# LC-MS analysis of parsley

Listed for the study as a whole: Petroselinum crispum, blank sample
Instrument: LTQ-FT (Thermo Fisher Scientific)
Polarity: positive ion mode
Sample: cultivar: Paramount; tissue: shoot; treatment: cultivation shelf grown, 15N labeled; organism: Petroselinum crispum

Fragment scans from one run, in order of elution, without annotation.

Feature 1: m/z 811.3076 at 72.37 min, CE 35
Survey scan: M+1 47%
peaks = [(409.3456, 100), (441.2290, 46), (542.4334, 16), (619.2633, 24), (625.4645, 24), (651.2764, 37), (674.8988, 15), (715.6990, 18), (742.3021, 22), (766.9311, 14), (781.6326, 14), (784.4201, 44), (789.5308, 40), (794.9423, 42)]

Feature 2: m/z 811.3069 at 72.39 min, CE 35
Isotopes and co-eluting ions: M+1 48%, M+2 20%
peaks = [(401.0871, 40), (409.3810, 100), (427.4270, 19), (439.4639, 26), (546.7859, 21), (587.4996, 20), (606.5608, 27), (651.5625, 50), (679.3558, 62), (683.0684, 20), (693.2924, 30), (748.6864, 83), (777.5648, 45), (794.7350, 61)]

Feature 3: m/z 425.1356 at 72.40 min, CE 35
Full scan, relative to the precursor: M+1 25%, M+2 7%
peaks = [(169.2058, 15), (191.1050, 22), (243.9180, 19), (253.0537, 28), (321.1530, 36), (325.2722, 28), (330.2183, 16), (367.1978, 20), (397.2545, 18), (405.8587, 21), (407.2765, 20), (408.4205, 100), (411.2597, 25), (416.9207, 40)]

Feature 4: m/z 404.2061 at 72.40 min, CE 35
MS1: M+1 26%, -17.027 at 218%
peaks = [(187.0720, 1), (189.0450, 1), (309.2744, 1), (333.2708, 2), (341.3224, 2), (342.3429, 1), (344.2577, 1), (345.0790, 1), (359.3678, 2), (369.4328, 2), (370.3006, 3), (373.1350, 52), (387.1801, 88), (388.2062, 100)]

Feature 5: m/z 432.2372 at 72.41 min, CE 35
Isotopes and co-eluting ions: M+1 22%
peaks = [(263.0702, 2), (265.0966, 3), (267.0208, 4), (281.0792, 10), (369.2669, 7), (387.1479, 100), (413.3500, 4), (414.2476, 2)]

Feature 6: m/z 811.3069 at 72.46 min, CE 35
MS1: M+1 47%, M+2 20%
peaks = [(409.4516, 27), (426.3301, 21), (427.2560, 22), (558.5522, 44), (598.8748, 25), (618.7631, 54), (638.9671, 31), (656.1968, 34), (715.6918, 22), (750.9135, 37), (769.2258, 92), (790.2701, 59), (794.5901, 100), (795.5099, 64)]

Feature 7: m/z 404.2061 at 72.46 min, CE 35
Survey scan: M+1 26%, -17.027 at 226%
peaks = [(186.8752, 1), (188.1576, 1), (218.2539, 1), (313.3103, 2), (345.0928, 1), (347.3219, 2), (358.9039, 2), (360.3929, 1), (363.3607, 2), (369.0749, 2), (373.1410, 24), (387.1190, 100), (388.1488, 92), (395.9337, 2)]

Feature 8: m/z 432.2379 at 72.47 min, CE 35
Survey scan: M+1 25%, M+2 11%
peaks = [(263.0771, 3), (265.1732, 2), (267.0181, 5), (281.1615, 10), (369.1164, 6), (387.1451, 100), (413.3196, 2), (414.2874, 2)]

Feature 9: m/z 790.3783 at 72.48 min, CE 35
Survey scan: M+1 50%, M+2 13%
peaks = [(424.2297, 56), (575.6584, 20), (611.7298, 48), (630.7538, 23), (671.1191, 26), (684.4903, 21), (692.1910, 24), (703.5145, 71), (709.8829, 50), (738.5385, 25), (747.5122, 24), (748.6309, 27), (773.5635, 100), (775.0638, 30)]

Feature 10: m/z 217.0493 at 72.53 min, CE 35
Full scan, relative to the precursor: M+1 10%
peaks = [(114.8808, 2), (117.0441, 1), (145.0448, 2), (161.0233, 2), (173.0378, 13), (189.0813, 4), (202.0157, 100), (203.0393, 1)]

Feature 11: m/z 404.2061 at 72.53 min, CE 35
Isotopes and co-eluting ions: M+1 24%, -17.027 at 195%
peaks = [(187.0623, 2), (270.9282, 2), (282.0938, 2), (287.0734, 2), (340.6629, 2), (345.2668, 3), (359.2528, 2), (361.3792, 3), (363.1898, 1), (364.1272, 3), (369.3104, 2), (373.1483, 15), (387.2532, 56), (388.1624, 100)]

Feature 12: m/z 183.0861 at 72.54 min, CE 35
peaks = [(68.9559, 4), (87.0154, 2), (99.0641, 2), (111.0262, 3), (123.0975, 1), (129.0169, 12), (141.8642, 9), (146.9707, 61), (165.0010, 100)]
